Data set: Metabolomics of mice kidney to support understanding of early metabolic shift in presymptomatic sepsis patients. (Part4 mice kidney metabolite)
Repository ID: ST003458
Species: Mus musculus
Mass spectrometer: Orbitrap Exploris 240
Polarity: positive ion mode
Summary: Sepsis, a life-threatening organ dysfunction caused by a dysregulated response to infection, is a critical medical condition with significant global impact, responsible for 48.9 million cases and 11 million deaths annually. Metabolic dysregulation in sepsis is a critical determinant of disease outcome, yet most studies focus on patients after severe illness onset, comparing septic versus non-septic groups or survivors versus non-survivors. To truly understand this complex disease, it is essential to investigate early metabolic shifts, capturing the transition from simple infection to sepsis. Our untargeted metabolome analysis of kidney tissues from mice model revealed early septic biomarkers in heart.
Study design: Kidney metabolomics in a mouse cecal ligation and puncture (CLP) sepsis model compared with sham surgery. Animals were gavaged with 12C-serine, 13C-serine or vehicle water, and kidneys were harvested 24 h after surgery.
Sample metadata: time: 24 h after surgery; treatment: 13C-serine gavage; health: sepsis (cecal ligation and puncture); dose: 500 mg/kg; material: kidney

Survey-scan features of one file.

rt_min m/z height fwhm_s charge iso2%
6.79 532.309 4.9e5 3 - -
6.80 423.258 3.0e6 5 1 -
6.80 572.814 2.7e6 3 2 -
6.80 683.927 1.6e6 3 2 -
6.80 527.753 1.6e6 3 2 -
6.80 316.187 1.6e6 3 - -
6.80 394.234 1.5e6 3 - -
6.80 798.695 1.5e6 3 2 -
6.80 714.900 1.4e6 3 - -
6.80 661.698 1.3e6 3 3 -
6.80 651.163 1.2e6 3 - -
6.80 714.732 9.7e5 3 3 -
6.80 401.751 8.4e5 3 - -
6.80 727.393 6.2e5 3 - -
6.80 613.374 6.0e5 4 - -
6.80 203.139 5.9e5 3 - -
6.80 498.328 5.9e5 3 - -
6.80 632.360 5.5e5 3 - -
6.80 715.234 5.4e5 3 - -
6.80 737.388 5.2e5 3 - -
6.81 485.254 3.0e6 3 - -
6.81 542.785 2.8e6 3 2 -
6.81 449.790 2.0e6 3 2 -
6.81 387.297 1.5e6 3 - -
6.81 199.144 1.3e6 3 - -
6.81 834.708 1.0e6 3 - -
6.81 800.929 9.6e5 3 2 -
6.81 368.195 9.4e5 3 - -
6.81 594.815 9.4e5 4 - -
6.81 783.759 8.6e5 3 3 -
6.82 750.876 2.4e6 3 2 -
6.82 493.303 2.0e6 3 - -
6.82 518.282 1.7e6 3 - -
6.82 340.163 1.6e6 3 - -
6.82 415.303 1.4e6 2 - -
6.82 501.303 1.4e6 3 - -
6.82 534.288 1.1e6 3 3 -
6.82 712.717 1.0e6 3 3 -
6.82 763.435 8.7e5 2 - -
6.82 679.876 8.3e5 3 - -
